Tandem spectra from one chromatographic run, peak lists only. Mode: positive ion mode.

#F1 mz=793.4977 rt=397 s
793.492 999
749.499 74
748.496 72
747.481 120
689.449 115
472.828 88
455.939 70
365.141 97
336.925 65
227.955 72

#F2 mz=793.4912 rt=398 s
793.489 999
789.548 75
760.788 50
747.472 82
699.099 48
689.457 52
685.945 48
226.948 46
200.954 47
184.071 72

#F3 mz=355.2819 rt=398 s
355.283 999
353.213 40
340.340 38
340.272 56
339.339 31
338.347 75
313.296 61
281.246 65
275.154 49
148.088 32

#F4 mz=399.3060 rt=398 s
399.305 999
341.205 45
338.115 49
331.235 52
329.199 39
288.872 34
222.890 34
203.998 35
199.069 44
186.911 30

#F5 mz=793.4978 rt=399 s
793.492 999
790.576 61
748.484 72
747.470 178
722.225 65
643.426 72
507.513 81
330.200 63
276.820 72
218.922 59

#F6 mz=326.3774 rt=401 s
326.382 999
296.871 59
223.134 95
207.207 77
186.224 92
135.006 80
115.126 62
82.944 50

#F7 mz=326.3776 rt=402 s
326.380 999
311.316 72
310.312 97
304.130 108
286.985 63
238.866 55
222.895 63
186.221 182
158.963 61
83.088 72

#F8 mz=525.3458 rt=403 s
525.352 999
523.614 94
482.286 107
480.766 79
446.998 72
413.393 94
337.099 94
302.194 113
231.003 79
133.083 97

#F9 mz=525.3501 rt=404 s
525.350 999
510.402 58
505.337 73
448.828 49
340.915 56
209.044 53
175.127 49
173.102 47
133.085 62
117.090 104

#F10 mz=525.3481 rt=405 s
525.353 999
522.588 43
516.378 38
405.874 40
337.098 46
239.158 47
186.125 52
175.132 46
117.089 84
81.031 39

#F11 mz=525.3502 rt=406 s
525.350 999
523.632 47
522.188 34
469.352 34
456.892 41
337.076 38
261.073 45
205.109 38
164.932 42
117.092 92

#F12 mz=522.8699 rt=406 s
521.234 410
482.965 428
388.977 482
351.070 464
337.097 999
309.195 500
294.928 464
220.989 446
205.085 500
175.030 410

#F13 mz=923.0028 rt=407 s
923.013 999
789.986 529
677.974 227
675.974 79
565.960 146
453.946 128
396.884 72
341.932 78
321.926 73
247.937 170

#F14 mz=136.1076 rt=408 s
121.091 472
120.084 999

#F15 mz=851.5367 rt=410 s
851.537 999
850.020 93
808.014 137
795.293 58
706.459 58
388.881 96
376.752 56
321.243 69
220.944 64
186.915 64

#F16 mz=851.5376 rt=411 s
851.532 999
809.057 43
808.009 117
806.538 43
805.529 78
773.742 40
747.482 52
337.108 39
276.930 44
204.130 41

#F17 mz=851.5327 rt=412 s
851.538 999
807.995 83
807.850 49
807.547 43
806.533 108
805.523 150
620.146 44
337.104 50
243.946 38
158.964 49

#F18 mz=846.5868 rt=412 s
846.587 377
806.604 444
805.537 411
521.128 322
488.940 366
379.022 344
251.127 322
241.960 400
198.089 322
87.043 999

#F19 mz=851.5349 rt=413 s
851.534 999
849.517 39
827.053 31
811.731 36
807.983 67
582.755 32
523.844 32
226.947 54
90.969 44
87.021 31

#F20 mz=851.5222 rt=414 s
847.565 688
808.009 999
762.982 577
589.394 688
555.761 577
532.779 622
429.948 755
390.858 822
326.930 644
133.987 688

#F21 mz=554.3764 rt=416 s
554.374 999
543.382 89
535.480 78
457.034 78
404.178 78
337.081 78
255.207 81
226.965 83
175.131 96
167.070 94

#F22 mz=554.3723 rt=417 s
554.367 999
518.317 61
508.779 63
458.850 61
337.102 127
226.946 66
215.147 59
186.131 80
175.132 59
157.099 73

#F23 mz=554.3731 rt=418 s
554.372 999
551.358 32
550.998 31
472.913 35
404.997 36
315.155 29
254.902 46
254.093 31
244.876 36
164.929 48

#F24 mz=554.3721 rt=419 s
554.372 999
552.651 38
551.891 41
551.357 32
539.412 32
443.112 33
430.313 51
292.964 38
186.132 43
161.073 39

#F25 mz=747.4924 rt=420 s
747.492 999
702.498 96
701.480 192
614.822 99
604.837 109
599.861 99
569.984 86
356.821 96
172.929 86
90.976 96

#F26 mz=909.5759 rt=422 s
909.567 999
905.593 94
863.569 87
840.252 72
777.765 72
378.326 99
325.021 70
259.125 77
186.912 89
180.901 70

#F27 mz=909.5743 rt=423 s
909.572 999
905.626 34
863.566 150
803.020 38
709.815 37
706.332 35
463.956 37
460.010 35
337.111 45
164.924 39

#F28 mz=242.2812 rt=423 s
242.283 999
240.200 52
204.970 54
169.110 87
163.152 63
99.120 52
85.102 113
83.051 56

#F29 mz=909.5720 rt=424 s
909.575 999
905.626 70
863.547 42
806.530 41
361.207 29
353.083 31
322.889 34
242.923 31
226.949 69
198.092 29

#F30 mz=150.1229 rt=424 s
138.090 48
136.109 66
135.103 999
134.097 145
120.080 37
105.033 47
101.002 40

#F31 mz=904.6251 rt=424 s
904.613 999
864.554 793
863.576 824
734.292 491
702.844 523
660.428 491
408.103 507
226.950 809
216.923 619
87.040 634

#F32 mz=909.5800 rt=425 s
909.574 999
907.323 51
905.641 77
867.586 48
863.565 122
798.354 50
337.082 55
226.951 61
191.030 47
88.046 68

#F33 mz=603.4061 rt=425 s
603.414 999
468.764 59
343.023 67
337.112 87
337.090 77
314.866 87
306.877 67
289.107 67
281.901 74
117.086 74

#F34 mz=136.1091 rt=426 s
136.112 999
121.089 107
117.959 49

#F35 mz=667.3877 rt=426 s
523.253 78
448.834 86
338.110 203
337.102 999
336.924 81
238.137 100
175.122 92
135.011 100
128.952 86
90.976 134

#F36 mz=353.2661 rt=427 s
353.268 999
351.250 101
351.211 122
331.302 402
314.297 226
295.161 101
233.120 98
226.945 165
216.923 138
90.980 125

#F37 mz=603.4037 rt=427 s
603.407 999
542.878 76
505.336 76
468.801 71
370.795 76
326.910 74
264.937 74
228.906 62
178.116 96
140.071 68

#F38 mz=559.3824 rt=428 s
559.383 999
491.939 70
452.047 81
424.898 110
423.041 63
337.105 108
246.113 65
226.951 77
164.928 90
117.092 72

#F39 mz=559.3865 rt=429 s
559.379 999
557.474 63
420.882 66
362.937 61
353.911 66
338.959 66
327.189 63
286.998 63
254.014 166
117.092 100

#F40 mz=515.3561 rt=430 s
515.354 999
513.386 50
513.282 50
501.014 70
337.090 63
332.900 70
307.100 100
288.868 50
247.158 54
107.964 59

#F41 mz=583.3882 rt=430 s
583.391 999
572.907 120
572.396 91
444.824 91
400.897 182
290.848 78
204.056 91
177.106 91
155.065 81
117.091 156

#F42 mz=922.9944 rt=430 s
789.989 999
678.972 201
677.980 561
565.956 249
545.960 239
433.937 211
321.926 374
247.934 218
245.935 208
232.918 159

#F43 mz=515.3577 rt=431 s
515.360 999
475.304 112
460.987 78
434.265 102
337.105 71
288.860 71
261.109 149
200.017 81
158.964 74
90.065 99

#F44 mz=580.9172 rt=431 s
577.850 457
532.431 474
321.012 576
242.166 440
234.169 576
227.015 694
213.130 423
186.912 999
186.118 423
175.133 491

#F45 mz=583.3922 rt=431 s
583.392 999
519.263 45
400.841 35
362.911 33
313.206 27
310.913 43
215.145 51
175.132 81
117.089 60
115.068 33

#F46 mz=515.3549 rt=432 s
515.354 999
475.292 71
370.858 79
362.796 79
322.828 105
276.697 94
264.928 63
246.872 92
128.951 68
90.975 63

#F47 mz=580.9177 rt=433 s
523.428 699
479.001 724
399.224 774
370.820 724
242.930 999
226.943 599
215.150 924
177.111 724
160.113 774
140.068 774

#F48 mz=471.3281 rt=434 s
471.327 999
400.935 61
368.344 65
363.174 61
336.928 55
299.254 92
254.903 57
200.954 57
158.964 52
158.093 79

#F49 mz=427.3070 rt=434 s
393.812 525
321.147 725
244.861 475
226.954 549
226.928 999
187.144 700
186.912 900
185.894 575
164.913 725
84.898 575

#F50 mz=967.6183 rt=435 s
967.620 999
964.653 74
963.674 87
941.070 62
937.727 64
922.646 106
906.691 68
217.076 75
189.037 66
87.043 81

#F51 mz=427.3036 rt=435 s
427.301 999
383.173 59
365.022 65
359.013 62
322.890 86
301.164 84
242.921 73
226.956 97
193.158 100
186.909 57

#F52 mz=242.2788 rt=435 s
240.194 736
192.088 526
182.166 526
178.955 999

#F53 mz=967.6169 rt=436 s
967.619 999
963.649 80
923.611 59
922.613 95
833.548 46
641.780 40
255.166 57
226.950 79
205.221 50
158.967 39

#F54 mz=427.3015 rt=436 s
427.301 999
425.350 55
425.298 82
425.217 65
424.774 63
385.011 58
312.863 70
299.957 80
128.952 89
90.978 82

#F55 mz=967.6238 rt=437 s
967.620 999
963.652 73
923.617 44
922.628 43
921.616 79
343.214 33
233.180 36
226.951 39
200.949 38
199.098 31

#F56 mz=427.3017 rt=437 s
427.301 999
425.295 260
407.169 50
369.306 81
316.871 50
311.295 54
254.006 46
226.953 93
194.868 63
158.966 117

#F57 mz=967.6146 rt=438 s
967.622 999
963.653 44
922.586 60
921.607 127
887.420 32
745.445 31
300.892 35
284.161 35
238.936 37
226.965 40

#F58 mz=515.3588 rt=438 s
515.358 999
513.439 78
513.291 132
479.920 75
426.871 81
337.099 108
332.915 72
232.915 66
226.953 102
80.947 72

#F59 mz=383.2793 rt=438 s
383.278 999
381.297 81
365.314 101
338.347 91
270.011 67
254.893 88
245.040 67
185.100 115
177.016 88
132.981 78

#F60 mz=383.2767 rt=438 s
383.279 999
381.332 76
381.308 62
381.108 46
346.151 68
324.883 46
261.102 48
240.142 50
203.130 52
105.988 62

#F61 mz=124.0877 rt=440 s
124.088 999
124.039 67
123.964 49
123.946 47
123.093 400

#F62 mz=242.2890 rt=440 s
107.970 256
90.977 378
85.102 999

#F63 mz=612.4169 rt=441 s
612.417 999
594.027 78
445.852 86
365.150 67
341.222 70
338.112 105
337.100 135
215.161 108
211.035 62
126.055 70

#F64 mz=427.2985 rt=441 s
427.300 999
408.317 69
340.337 59
311.312 63
244.867 63
226.951 101
213.137 59
210.120 67
186.910 54
158.963 61

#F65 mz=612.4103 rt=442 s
612.412 999
610.337 79
589.854 68
390.983 66
338.091 55
232.915 53
208.947 59
117.093 70
99.120 59
77.063 68

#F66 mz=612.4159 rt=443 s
612.416 999
602.934 71
601.922 42
563.378 32
337.102 66
270.972 32
187.124 29
175.127 33
124.120 30
117.093 63

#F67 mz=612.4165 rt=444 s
612.414 999
609.355 20
601.909 22
511.901 21
478.853 22
337.114 33
186.121 45
175.139 18
117.089 42
101.085 19

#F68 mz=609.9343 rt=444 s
606.868 508
419.083 508
363.140 622
346.845 475
337.932 753
337.106 720
306.883 639
290.970 753
175.146 688
118.090 999

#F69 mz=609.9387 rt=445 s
601.431 766
564.774 633
545.352 782
537.748 549
404.921 649
337.104 999
296.885 682
233.184 616
226.943 599
215.141 566

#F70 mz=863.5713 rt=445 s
863.571 999
815.238 92
759.501 94
454.860 89
299.122 102
232.097 94
227.090 89
226.949 102
128.951 86
82.945 89

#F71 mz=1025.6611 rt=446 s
1025.654 999
1021.703 66
1021.042 54
922.639 46
750.907 47
681.839 47
675.732 46
598.266 49
226.946 120
170.831 54

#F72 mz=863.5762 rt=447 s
863.574 999
861.026 81
365.144 97
254.897 83
216.924 121
204.919 124
201.075 78
159.961 81
159.140 83
87.045 86

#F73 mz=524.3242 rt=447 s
524.327 999
521.147 47
501.316 55
337.101 81
322.891 62
313.856 44
285.172 54
203.131 59
200.122 55
188.091 49

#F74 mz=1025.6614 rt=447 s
1025.660 999
1022.713 89
1021.722 62
982.159 40
979.623 34
601.845 38
565.223 34
473.279 52
337.106 73
146.085 39

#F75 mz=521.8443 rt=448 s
481.736 404
266.188 255
256.249 266
222.957 244
204.919 234
177.111 468
134.999 425
131.854 287
128.956 393
87.043 999

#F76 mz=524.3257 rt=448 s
524.325 999
454.201 77
363.109 77
337.101 100
274.912 77
209.084 80
207.117 124
156.118 68
120.986 68
87.043 251

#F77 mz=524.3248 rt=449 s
524.326 999
521.856 101
521.348 88
472.805 70
416.254 57
284.156 92
253.133 64
243.925 62
161.134 70
81.031 81

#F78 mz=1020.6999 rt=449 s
1020.697 410
997.255 315
980.689 379
979.665 768
821.517 368
558.853 389
303.310 315
203.143 410
87.043 999
80.949 368

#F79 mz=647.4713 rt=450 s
647.465 234
644.976 28
612.909 29
338.107 113
337.104 999
336.997 28
310.893 25
273.188 33
254.145 27
158.953 30

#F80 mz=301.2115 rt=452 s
301.211 999
272.897 52
258.253 78
204.918 172
165.167 104
143.119 110
128.948 65
85.102 62

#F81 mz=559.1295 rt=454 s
559.130 999
556.363 68
525.665 68
338.982 73
331.208 68
301.219 68
226.952 75
223.060 79
216.922 110
146.114 84

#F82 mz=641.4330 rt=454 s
641.432 999
638.956 62
638.657 48
606.884 50
354.970 55
301.212 55
283.267 72
244.171 48
170.099 67
164.922 51

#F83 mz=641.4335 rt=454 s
641.435 999
639.849 25
638.997 32
545.475 29
530.328 25
526.847 25
302.222 35
226.950 29
162.993 25
117.084 34

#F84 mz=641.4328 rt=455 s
641.437 999
440.968 24
375.265 17
291.217 24
254.890 17
226.951 33
215.143 26
175.128 23
117.088 30
77.061 21

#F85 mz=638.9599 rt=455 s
638.952 583
603.664 440
594.856 369
488.487 357
365.138 440
273.188 571
244.163 547
175.127 642
117.090 999
89.060 392

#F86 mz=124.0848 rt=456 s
124.086 999
83.058 97

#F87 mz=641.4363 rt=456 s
641.437 999
639.470 14
639.410 19
638.955 16
630.445 32
226.949 16
215.150 18
186.125 18
175.130 13
117.088 32

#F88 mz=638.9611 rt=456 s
621.428 699
337.106 759
329.194 539
322.889 559
311.206 699
296.338 579
175.133 879
158.964 999
157.813 559
142.940 539

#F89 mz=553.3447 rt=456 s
553.348 999
551.620 118
550.855 79
550.627 380
518.917 79
342.198 115
304.795 109
264.932 76
244.862 76
242.284 118

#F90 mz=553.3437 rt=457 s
553.345 999
551.644 108
551.371 56
550.630 202
530.343 90
482.780 49
282.027 57
127.143 48
88.048 49
87.045 214

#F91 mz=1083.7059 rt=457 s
1083.695 999
1037.693 152
944.887 86
882.671 86
338.109 97
337.128 122
311.008 83
241.107 83
226.955 83
183.059 83

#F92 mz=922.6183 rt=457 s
922.624 627
791.005 275
789.999 999
677.974 560
657.973 392
565.960 332
453.943 416
339.936 195
319.929 208
247.932 436

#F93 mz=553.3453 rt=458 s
553.348 999
551.629 52
550.868 37
550.636 118
534.782 34
528.516 41
516.866 37
487.084 35
87.043 43
81.032 43

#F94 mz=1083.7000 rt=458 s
1083.704 999
1079.752 54
948.857 42
808.756 47
526.845 47
496.399 44
332.915 42
322.884 65
230.920 43
226.948 71

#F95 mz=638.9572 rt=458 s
638.965 917
637.436 655
400.219 557
337.125 999
331.211 704
226.946 704
186.124 524
175.142 524
117.089 802
99.079 639

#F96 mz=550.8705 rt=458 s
531.313 248
528.329 270
413.873 300
299.349 240
203.129 240
200.123 368
117.080 233
115.968 233
87.044 999
81.031 360

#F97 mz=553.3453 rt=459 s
553.346 999
551.636 128
550.870 47
550.828 34
550.635 111
430.916 34
337.105 47
229.140 41
186.912 44
87.042 113

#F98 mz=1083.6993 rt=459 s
1083.703 999
1040.585 53
1037.716 70
826.747 49
678.831 53
337.100 86
304.849 57
226.951 107
172.034 56
158.963 57

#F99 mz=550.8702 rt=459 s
532.879 733
531.359 468
530.341 670
486.418 405
229.142 417
200.125 999
164.931 430
158.965 620
117.091 392
87.042 999

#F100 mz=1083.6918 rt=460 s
1083.701 999
1079.752 84
1037.697 86
955.973 59
911.313 82
471.795 62
470.879 57
283.025 91
214.056 70
211.974 80

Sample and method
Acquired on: maXis
Sample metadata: run type: blank
Study: Danone fermentation study
Accession: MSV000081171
